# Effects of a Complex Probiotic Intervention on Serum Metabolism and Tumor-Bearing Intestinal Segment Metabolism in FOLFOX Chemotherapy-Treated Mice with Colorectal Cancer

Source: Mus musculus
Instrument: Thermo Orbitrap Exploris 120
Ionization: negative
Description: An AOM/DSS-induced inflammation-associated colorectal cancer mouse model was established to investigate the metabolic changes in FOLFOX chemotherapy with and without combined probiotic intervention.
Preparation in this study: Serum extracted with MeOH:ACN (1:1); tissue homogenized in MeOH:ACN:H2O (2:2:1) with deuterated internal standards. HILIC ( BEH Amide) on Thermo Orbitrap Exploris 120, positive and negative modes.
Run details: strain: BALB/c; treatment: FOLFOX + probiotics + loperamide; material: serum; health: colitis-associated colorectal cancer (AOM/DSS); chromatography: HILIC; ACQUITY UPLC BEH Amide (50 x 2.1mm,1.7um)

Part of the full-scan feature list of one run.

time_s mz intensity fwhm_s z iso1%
111 530.300 3.0e7 5 1 26
111 464.313 1.3e7 5 1 29
111 580.322 3.8e6 5 - -
111 1049.624 3.3e6 3 1 62
111 151.006 2.3e6 3 - -
111 582.318 2.1e6 9 - -
112 554.344 9.1e7 5 1 28
112 462.297 7.4e6 5 1 26
112 524.276 5.2e6 5 1 33
112 1073.683 3.8e6 3 1 59
113 602.300 9.6e6 4 1 35
113 500.276 8.9e6 5 1 26
113 480.308 7.0e6 5 - -
113 610.406 4.9e6 5 1 35
113 141.016 3.3e6 12 1 5
113 629.320 2.5e6 4 1 30
113 572.347 2.1e6 4 1 29
113 626.344 4.1e7 4 1 36
113 578.300 1.3e7 3 1 31
113 596.391 9.9e6 5 1 32
113 608.391 4.8e6 4 1 33
113 605.320 3.3e6 3 1 33
114 602.344 6.5e7 5 1 33
114 558.332 3.4e7 3 1 30
114 436.282 1.6e7 4 1 24
114 585.351 9.8e6 4 1 28
114 584.353 6.3e6 3 - -
114 476.276 4.5e6 4 1 28
114 478.292 4.1e6 4 1 24
114 201.112 3.9e6 4 1 9
114 98.393 3.6e6 5 - -
114 606.375 3.0e6 4 1 35
114 98.024 2.9e6 16 - -
114 1149.706 2.7e6 3 1 53
115 582.376 2.3e8 5 1 31
115 1105.735 8.6e6 4 1 61
115 508.339 6.2e6 5 1 24
115 1125.710 4.2e6 4 1 66
115 1081.689 3.6e6 3 1 48
115 909.545 5.0e7 3 1 54
115 899.561 1.9e7 3 1 54
115 1103.721 4.9e6 4 1 65
115 907.529 4.4e6 3 1 48
115 98.170 3.6e6 2 - -
115 897.543 2.6e6 3 1 47
116 885.547 1.5e9 3 1 51
116 883.530 1.1e8 3 1 50
116 98.395 6.3e7 2 - -
116 98.506 3.3e7 3 - -
116 98.617 7.5e6 2 - -
117 580.360 7.6e7 5 1 31
117 871.530 3.9e7 3 1 54
117 1101.706 7.8e6 3 1 51
117 506.324 2.4e6 5 1 25
117 857.515 2.8e8 3 1 49
117 514.282 2.3e7 3 1 33
117 881.514 2.2e7 3 1 51
117 568.360 1.3e7 5 1 33
117 95.280 1.2e7 3 - -
117 1077.708 7.8e6 3 1 49
117 452.277 2.1e6 4 1 16
118 578.344 2.8e8 4 1 31
118 1097.673 8.5e6 3 1 61
118 151.025 8.2e6 5 - -
118 782.495 2.2e6 3 1 27
118 855.498 2.1e6 3 1 51
119 1073.674 2.8e7 3 1 61
119 524.276 1.7e7 3 1 32
119 504.307 7.4e6 5 1 27
119 581.320 5.5e6 5 1 19
119 875.561 3.8e6 3 1 64
119 297.097 2.7e6 3 1 14
119 810.525 2.5e6 7 1 57
119 554.344 5.1e8 4 1 29
119 861.546 2.4e8 3 1 49
119 1049.676 3.3e7 4 1 60
119 500.276 2.5e7 4 1 30
119 95.839 4.7e6 3 - -
119 95.504 3.2e6 3 - -
120 480.308 3.4e7 4 1 27
120 530.300 2.4e7 5 1 27
120 847.530 1.6e7 3 1 49
120 557.319 9.8e6 6 1 32
120 1025.629 4.2e6 4 1 48
120 995.606 2.3e6 3 1 62
120 831.499 2.2e6 4 1 63
121 833.515 1.6e8 3 1 48
121 478.292 1.9e7 3 1 24
121 552.328 8.8e6 4 1 26
121 540.328 6.4e6 4 1 27
121 975.636 3.1e6 3 1 55
121 92.725 3.0e6 3 - -
121 494.359 2.8e6 3 1 35
121 973.620 2.6e6 3 1 43
121 566.380 2.3e6 3 1 30
121 636.346 2.3e6 3 1 31
121 89.024 7.3e7 3 - -
121 971.606 4.1e6 3 1 46
121 807.499 3.2e6 3 1 47
122 476.276 5.5e7 3 1 26
122 584.355 2.2e7 4 1 30
122 540.365 3.8e6 3 1 29
123 452.277 3.2e7 3 1 22
123 608.354 4.6e6 5 1 34
123 201.037 5.1e6 7 1 9
123 466.328 4.6e6 3 1 26
123 570.375 4.4e6 3 1 26
123 217.011 2.4e6 6 1 7
123 612.386 2.3e6 5 1 32
123 89.018 2.2e6 3 - -
124 87.008 2.8e6 5 - -
124 307.033 2.4e6 5 1 11
124 92.034 2.1e6 3 - -
125 187.041 1.9e8 5 1 6
125 186.045 4.4e7 5 1 5
125 221.011 4.0e6 7 1 5
125 293.032 3.6e6 4 1 13
126 89.024 1.1e9 5 1 4
126 438.297 2.1e6 3 1 21
127 648.349 2.6e6 3 1 33
127 417.118 2.4e6 2 - -
127 618.339 2.8e6 3 1 27
128 283.081 5.4e6 3 1 14
129 598.370 2.8e6 3 1 30
130 516.271 2.1e6 3 1 26
131 103.040 2.3e7 3 - -
131 201.057 9.8e6 3 1 8
131 200.060 2.3e6 3 - -
132 407.279 2.2e6 3 1 26
133 246.991 2.3e6 3 1 9
135 201.057 1.5e7 3 1 8
135 103.040 1.5e7 3 - -
135 200.060 3.7e6 3 1 9
135 215.072 2.9e6 3 - -
136 243.061 6.2e6 4 1 10
148 619.287 1.3e7 3 1 32
149 89.024 5.6e6 3 - -
150 595.287 3.4e6 3 1 30
151 643.287 2.6e6 3 1 34
152 619.287 6.0e7 3 1 32
152 89.024 1.1e7 4 - -
152 183.015 1.1e7 3 1 5
152 98.024 5.4e6 14 1 5
153 599.318 1.0e7 3 1 31
153 141.016 2.4e6 21 1 5
153 597.302 4.2e6 2 1 31
154 595.287 1.6e7 3 1 30
154 146.965 3.4e6 3 - -
155 571.287 2.2e6 3 1 30
156 164.071 1.6e7 5 1 9
156 160.061 2.6e6 3 1 7
158 130.087 3.7e7 3 1 7
158 222.134 9.1e6 4 1 10
158 133.106 8.3e6 3 1 6
158 203.082 6.5e6 3 1 12
158 119.034 3.4e6 4 1 4
158 344.134 5.2e6 5 1 17
158 152.995 4.6e6 3 1 4
158 367.104 3.3e6 5 1 13
158 179.055 2.3e6 5 1 7
159 189.066 2.9e6 5 1 13
160 218.103 7.1e6 3 1 10
160 141.016 2.1e6 5 - -
163 146.965 2.5e6 3 - -
164 130.087 2.0e7 4 1 7
165 165.005 2.4e6 4 1 7
166 369.120 3.9e6 3 1 14
167 141.016 2.4e6 6 - -
168 182.031 3.1e7 7 1 6
168 139.026 3.5e6 6 1 5
168 215.032 4.0e7 5 1 7
168 242.051 3.4e7 7 1 7
168 89.024 2.1e7 7 - -
168 113.024 9.7e6 6 - -
168 71.014 5.4e6 4 - -
168 269.087 3.1e6 6 1 11
168 144.030 3.0e6 11 1 5
168 149.045 2.5e6 5 1 8
168 126.019 2.1e6 11 1 7
169 368.107 5.6e6 11 - -
169 547.167 4.3e6 5 1 23
169 141.016 2.5e6 7 - -
170 328.106 1.6e7 3 1 13
170 366.108 1.0e7 7 - -
170 148.043 7.9e6 4 - -
170 217.002 3.7e6 23 1 7
171 124.007 7.8e7 2 - -
173 249.021 1.7e7 3 1 3
173 499.050 6.0e6 3 1 11
173 749.077 3.8e6 3 1 21
173 874.092 3.7e6 3 1 40
173 624.064 3.5e6 3 1 19
173 999.106 2.2e6 3 1 40
174 124.007 1.8e8 5 1 0
174 125.010 3.9e6 5 - -
174 79.957 2.5e6 5 - -
174 304.070 1.6e7 5 1 9
174 332.078 2.1e6 3 2 33
175 179.055 5.3e7 4 1 7
175 113.024 1.4e7 3 1 6
